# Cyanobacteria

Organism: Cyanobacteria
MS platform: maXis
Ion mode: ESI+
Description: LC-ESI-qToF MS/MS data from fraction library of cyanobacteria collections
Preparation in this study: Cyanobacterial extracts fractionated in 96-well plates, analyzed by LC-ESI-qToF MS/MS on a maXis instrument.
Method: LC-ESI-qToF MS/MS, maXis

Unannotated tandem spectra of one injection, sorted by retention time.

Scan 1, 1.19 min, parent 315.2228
mz,intensity
95.0856,344
121.1034,363
136.9050,311
137.0028,337
137.9990,292
162.9757,675
166.9478,344
167.0687,285
179.9615,285
180.9842,428
191.0502,337
205.2155,337
213.9916,363
215.9899,311
237.1153,331
240.0764,363
240.9963,843
254.2662,337
255.0981,331
257.9788,506
265.9224,285
266.9616,292
267.2022,298
293.1167,324
299.2490,318
300.2582,285
303.1749,285
313.2088,999

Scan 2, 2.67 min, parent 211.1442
mz,intensity
93.0718,69
95.0844,83
98.0579,65
99.0932,72
125.0616,63
125.9871,120
138.1259,80
140.0499,81
149.0305,100
149.0547,88
149.1592,88
154.0772,80
157.1008,69
161.9631,66
162.0594,88
162.1201,86
164.0715,74
176.9841,63
182.0675,89
183.1508,74
186.9371,66
191.1194,69
193.1242,72
195.1339,81
197.0535,81
204.1514,72
209.1132,135
211.1439,999

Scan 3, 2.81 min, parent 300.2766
mz,intensity
97.9994,42
110.0330,44
125.0599,48
125.0999,58
140.1460,82
149.0942,47
151.0391,77
161.1310,42
162.9738,52
164.0721,47
169.0869,55
176.0148,53
180.9826,43
192.0703,52
196.0954,57
222.0083,55
222.0831,64
223.0935,60
225.1086,55
238.1026,58
240.9854,77
257.0413,42
257.1338,46
257.2477,84
284.1497,70
284.2594,42
298.1609,165
300.2780,999

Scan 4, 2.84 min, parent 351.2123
mz,intensity
119.0835,61
137.0203,72
138.0984,60
147.1257,71
162.0524,85
182.0467,70
188.1284,61
191.0871,75
193.0531,60
196.0947,61
200.1158,78
231.0547,76
234.1557,64
245.0756,72
249.9648,85
252.0685,82
269.0504,76
291.0741,70
293.0427,85
297.1220,67
303.1305,64
308.0276,62
330.0896,72
332.0625,65
334.2050,64
336.2886,69
349.1955,199
351.2148,999

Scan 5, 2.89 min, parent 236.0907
mz,intensity
93.0722,84
110.9784,61
122.0546,70
133.0647,63
134.9764,62
135.0619,61
148.0709,126
150.0938,148
157.0267,80
157.0517,79
158.9824,63
162.0543,199
163.0634,117
164.0720,160
170.0767,68
173.0553,84
174.0434,62
179.9651,94
180.1192,63
190.0532,72
191.0566,90
192.0639,201
192.1003,76
198.0611,70
206.0985,62
208.0609,283
213.9580,66
236.0924,999

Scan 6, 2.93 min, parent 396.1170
mz,intensity
97.0271,57
169.0484,59
172.0822,58
187.1205,61
188.0499,55
213.1006,64
252.1625,59
258.1114,51
265.0293,53
265.1394,53
277.1081,55
303.0864,51
308.1540,53
351.1732,125
351.2036,60
352.2054,55
357.2226,52
358.1407,60
362.7299,52
371.1868,55
374.1942,80
377.7394,53
385.6531,56
393.1180,60
393.2251,61
393.3135,54
394.2231,98
396.1193,999

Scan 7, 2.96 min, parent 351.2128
mz,intensity
136.9321,8
144.1010,9
160.0807,8
164.9937,9
169.1234,9
189.0961,8
193.1336,9
210.1168,9
213.1355,9
214.9926,19
227.0804,8
233.1313,8
265.0941,9
265.1913,9
285.1269,14
293.0787,8
301.6749,9
310.6912,8
313.1790,10
315.3198,8
317.1974,9
322.2144,8
322.7217,10
331.1722,13
332.1937,13
333.2065,16
349.1987,135
351.2152,999

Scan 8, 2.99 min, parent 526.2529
mz,intensity
145.0987,163
151.0100,94
211.1274,110
232.0573,90
239.1131,109
269.1018,92
271.1338,90
275.0958,92
293.0672,92
311.1790,90
315.0868,101
322.1288,101
323.1616,109
336.1033,96
352.1009,92
387.1589,105
389.1384,130
400.2509,123
406.2095,90
439.1341,94
443.1569,92
445.1163,98
488.3752,90
490.2780,134
491.2784,100
503.1967,98
510.2555,98
526.2530,999

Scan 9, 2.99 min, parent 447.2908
mz,intensity
123.0150,109
154.0421,101
157.0993,94
176.1022,98
183.0794,101
247.1271,174
251.1021,101
269.1065,113
270.1356,135
273.0109,96
277.0759,96
313.2672,109
363.1915,96
365.1478,96
367.1312,101
367.1816,144
369.1582,115
383.1607,100
385.1924,180
409.4881,117
410.2212,96
414.1999,107
419.1708,139
429.2584,105
440.1812,101
445.1750,150
445.3025,117
447.2932,999

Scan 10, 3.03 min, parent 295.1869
mz,intensity
107.0896,75
109.1043,95
128.0659,75
131.0869,64
143.0781,80
147.1138,70
160.1336,528
161.1395,105
162.1361,116
165.1282,80
166.1250,77
167.0803,67
171.1035,80
205.0887,68
215.1675,108
219.0988,105
221.1562,74
230.1063,82
233.1311,67
249.2181,66
253.1412,77
257.2501,66
261.0441,66
269.0964,82
286.1196,81
293.1750,74
293.2430,305
295.1876,999

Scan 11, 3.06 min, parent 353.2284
mz,intensity
123.0784,22
129.0538,15
145.0984,17
147.0799,18
161.1024,20
199.1292,18
221.1274,16
223.1337,19
229.1022,15
241.1361,15
273.1518,17
275.2108,17
287.2782,18
289.1800,25
297.0960,20
299.0917,18
315.2133,19
319.0966,18
331.1949,19
333.1258,25
335.2192,19
336.2505,47
350.2016,17
351.0818,25
351.1385,24
351.1759,38
351.2146,365
353.2308,999

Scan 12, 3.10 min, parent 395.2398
mz,intensity
138.0963,88
150.0263,85
167.0470,102
198.1873,88
207.0280,88
208.0311,93
209.0194,102
209.0827,143
219.1932,88
251.2092,85
253.1143,85
254.0679,90
269.1031,85
273.1493,88
276.1360,88
281.0774,88
291.1765,116
311.1051,85
325.1925,102
337.8562,88
348.7971,100
351.2352,100
356.1906,117
363.6930,87
373.6632,87
377.1922,100
393.2234,460
395.2391,999

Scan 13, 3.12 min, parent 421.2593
mz,intensity
112.9934,116
145.0508,105
145.0915,103
147.0440,128
159.0780,120
159.1152,118
195.1296,124
205.0434,111
215.9886,105
222.1102,145
248.1172,351
248.9473,107
250.1101,107
266.1295,134
286.1503,107
288.9200,175
323.1009,124
346.1320,114
357.1989,155
385.2510,118
401.1498,124
402.2662,122
403.2523,320
405.2427,153
418.2205,161
418.2752,120
419.1859,159
421.2621,999

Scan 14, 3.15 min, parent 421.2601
mz,intensity
97.0997,61
149.0240,74
149.1432,71
159.1006,95
172.1147,64
185.1230,57
215.0774,67
236.1219,178
241.0472,62
247.1801,61
248.1235,165
249.1253,58
250.1168,108
265.1443,70
273.1088,64
274.9343,59
329.1622,57
332.2158,58
336.8225,57
354.1949,58
360.2300,61
366.1829,56
369.6862,70
398.1622,58
403.2517,81
405.2528,103
419.2391,125
421.2611,999

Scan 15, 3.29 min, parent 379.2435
mz,intensity
109.0650,18
111.1191,23
151.0994,20
172.0103,19
176.1537,18
211.1506,21
216.1231,17
217.1715,17
245.2257,19
280.7141,19
289.2143,19
291.1302,25
291.1970,20
313.0208,19
318.0958,18
318.2576,18
322.2753,17
331.2128,26
337.8784,20
339.2035,20
352.1532,24
361.2425,17
363.3215,23
366.1979,20
367.1960,17
377.2287,132
377.6738,17
379.2441,999

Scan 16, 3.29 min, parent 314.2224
mz,intensity
101.0062,67
120.0955,69
131.9724,69
133.1046,72
137.1185,67
138.1278,137
139.1317,71
150.1273,74
165.1471,86
167.1628,69
169.0950,71
197.1273,84
201.0792,87
202.1619,74
211.1593,71
214.9227,84
228.0619,67
257.9741,84
264.1265,89
273.0964,114
280.2643,71
284.3391,72
296.2145,117
297.2177,115
297.2921,77
298.2154,134
312.2056,262
314.2222,999

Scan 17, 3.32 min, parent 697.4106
mz,intensity
179.1010,80
317.1491,69
337.1912,68
363.2502,65
376.2408,71
377.0864,65
401.2272,69
421.2933,69
483.2623,91
490.3546,77
507.3583,231
508.3593,85
509.3098,159
520.7762,65
526.2250,72
554.2083,69
554.3020,67
567.3412,148
570.3661,67
619.4447,71
640.4167,84
653.4240,244
654.4221,132
689.4223,71
694.3939,77
695.4045,92
695.7525,68
697.4103,999

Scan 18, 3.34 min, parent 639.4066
mz,intensity
111.0438,180
125.0603,180
131.0884,206
147.1189,187
151.1155,172
153.1263,187
161.1319,162
169.1593,218
179.1039,264
181.0848,495
181.1570,174
182.0971,201
183.0985,185
195.1079,254
231.1778,180
243.2126,176
279.1925,493
279.2375,273
280.2344,290
323.1859,248
343.3020,187
361.2389,246
431.3560,281
457.3325,166
458.3314,288
475.3425,999
476.3485,441
639.4116,841

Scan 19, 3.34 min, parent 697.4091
mz,intensity
162.1014,69
183.0124,91
240.0538,72
306.0070,60
337.1937,175
343.1435,61
363.2492,126
371.1688,61
393.2867,62
425.3284,61
455.2396,65
471.9626,75
483.2569,67
507.3643,134
508.3676,177
509.3051,166
549.5913,67
551.3488,105
567.3544,157
577.1722,61
593.1210,65
617.2689,61
635.4106,79
636.4197,67
653.4261,493
654.4258,102
694.8984,64
697.4102,999

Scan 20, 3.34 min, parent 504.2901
mz,intensity
105.0715,85
117.0906,96
143.0572,130
156.1012,77
159.0456,77
199.1215,83
232.0638,82
232.0971,194
246.1024,88
247.0803,95
248.0131,79
249.1549,83
264.1251,95
265.1043,79
265.1529,77
276.1211,170
301.2852,79
303.1485,131
330.1692,140
377.1411,83
402.1889,245
418.2393,80
439.8064,83
443.1632,82
484.3243,93
494.8164,83
500.1770,79
504.2931,999

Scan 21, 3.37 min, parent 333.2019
mz,intensity
121.0657,42
139.1155,47
144.1038,38
145.0559,36
153.0661,36
161.0946,36
163.1109,36
171.0986,38
180.9914,38
195.0549,38
197.1333,44
221.0860,42
231.1495,36
232.9375,40
235.1259,36
239.2439,38
245.1390,55
253.1353,60
258.1600,37
259.1679,63
273.1430,38
278.2269,38
294.2339,42
297.0492,44
330.1798,38
331.1329,42
331.1876,838
333.2031,999

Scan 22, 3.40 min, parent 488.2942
mz,intensity
109.1027,225
140.0768,238
145.0653,234
163.0763,332
206.0733,234
259.1516,238
301.1814,238
339.2148,251
354.2362,230
360.2151,438
364.2456,880
365.2411,238
368.7383,225
372.1885,370
395.2775,230
401.2091,221
426.7846,480
442.2085,225
448.2747,251
459.2979,289
462.8480,238
467.2981,285
468.2553,285
474.8254,268
476.8084,242
486.2808,999
486.3271,323
488.2976,587

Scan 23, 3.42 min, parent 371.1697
mz,intensity
91.0528,82
133.1041,79
155.1072,132
177.0912,93
197.1582,77
209.1176,87
212.0364,67
213.1155,66
220.0132,67
241.1780,93
257.1027,142
260.1165,75
268.2669,69
288.1025,69
301.0571,67
312.1698,82
315.1946,73
321.2387,115
323.2202,67
324.3283,109
333.2049,999
334.2051,247
367.1621,70
368.4240,149
369.1803,86
369.3799,139
369.4323,122
371.1662,152

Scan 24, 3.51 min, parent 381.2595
mz,intensity
238.0813,31
240.0778,31
245.0852,38
260.1986,64
263.1473,34
271.1728,34
276.8802,33
284.1576,28
288.0511,30
302.0998,28
310.1231,28
313.2069,30
318.2408,70
319.2423,42
320.2244,29
322.1855,31
329.1724,31
337.2080,33
341.2066,34
343.2014,29
344.1652,32
350.2401,38
360.2520,39
363.2260,31
365.1853,29
379.1735,40
379.2438,142
381.2594,999

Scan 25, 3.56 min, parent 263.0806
mz,intensity
102.8561,21
113.0590,25
132.0456,19
133.0396,19
147.0319,21
156.0313,19
162.9785,19
165.0883,21
167.0522,21
180.0786,31
181.0231,22
190.0658,35
193.0531,20
194.9184,22
203.0766,19
206.0863,28
207.0913,21
208.0743,56
216.0880,19
219.0908,60
220.0867,19
234.0792,34
235.0886,93
236.0806,20
241.0903,25
247.1164,22
261.1318,155
263.0822,999

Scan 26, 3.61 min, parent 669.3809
mz,intensity
141.0957,97
213.1674,105
275.1979,86
277.1089,86
303.2041,97
324.0562,88
326.2661,97
339.1923,97
367.1958,109
414.2443,105
421.3322,86
452.2677,86
461.3250,173
462.3286,111
492.2738,92
511.2982,131
511.7889,94
511.8250,90
512.2977,90
523.3201,358
534.1820,100
568.3575,161
588.2842,88
607.3766,177
609.3840,135
651.3735,117
651.8756,111
669.3797,999

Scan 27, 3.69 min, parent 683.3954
mz,intensity
166.0843,39
254.1475,50
298.1711,39
306.1667,41
312.2540,40
333.1955,85
333.2388,39
336.2275,41
355.1878,44
397.1904,40
423.2257,48
436.1169,40
451.2274,49
475.3413,108
476.3415,58
494.3556,59
507.2879,40
507.3187,61
521.3571,67
537.3380,47
541.2782,40
621.3979,263
622.4008,78
639.4031,48
665.3845,74
666.3895,53
681.3061,69
683.3975,999

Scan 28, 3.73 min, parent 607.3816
mz,intensity
111.1128,89
114.0921,87
123.0857,94
133.1017,130
142.0856,149
196.1454,90
211.0582,84
227.0898,127
227.1776,114
228.0951,84
279.2296,99
303.2461,97
312.2275,500
313.1723,130
338.2205,120
348.2664,89
352.2281,87
394.6803,90
399.3278,87
425.3110,169
451.2422,100
488.8417,85
495.3535,95
538.3979,104
564.4113,135
565.4202,142
604.3802,105
607.3817,999

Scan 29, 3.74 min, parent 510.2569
mz,intensity
62.9783,97
109.1002,92
112.0521,76
159.1205,93
160.0756,87
166.0636,99
184.0712,90
224.1666,76
255.1504,90
263.0733,76
284.0840,88
290.7047,78
291.1187,74
320.2638,113
321.1010,74
323.2544,85
326.2014,78
327.1939,78
333.1951,74
350.1956,90
364.1218,92
418.7674,90
436.8729,80
474.2810,92
493.2497,88
507.2887,76
507.7596,80
510.2559,999

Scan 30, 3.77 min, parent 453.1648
mz,intensity
98.9768,57
109.0627,54
129.0607,55
139.0798,54
141.0648,57
147.9063,50
173.0972,49
178.0824,52
214.1559,52
227.0845,76
242.0949,61
243.0896,54
266.0632,56
310.1791,63
321.2041,64
323.2291,83
333.2021,52
369.4176,61
391.1026,50
391.1577,49
391.2049,51
394.2408,52
415.3297,51
424.1953,58
430.0587,50
450.2914,73
451.2824,91
453.1655,999
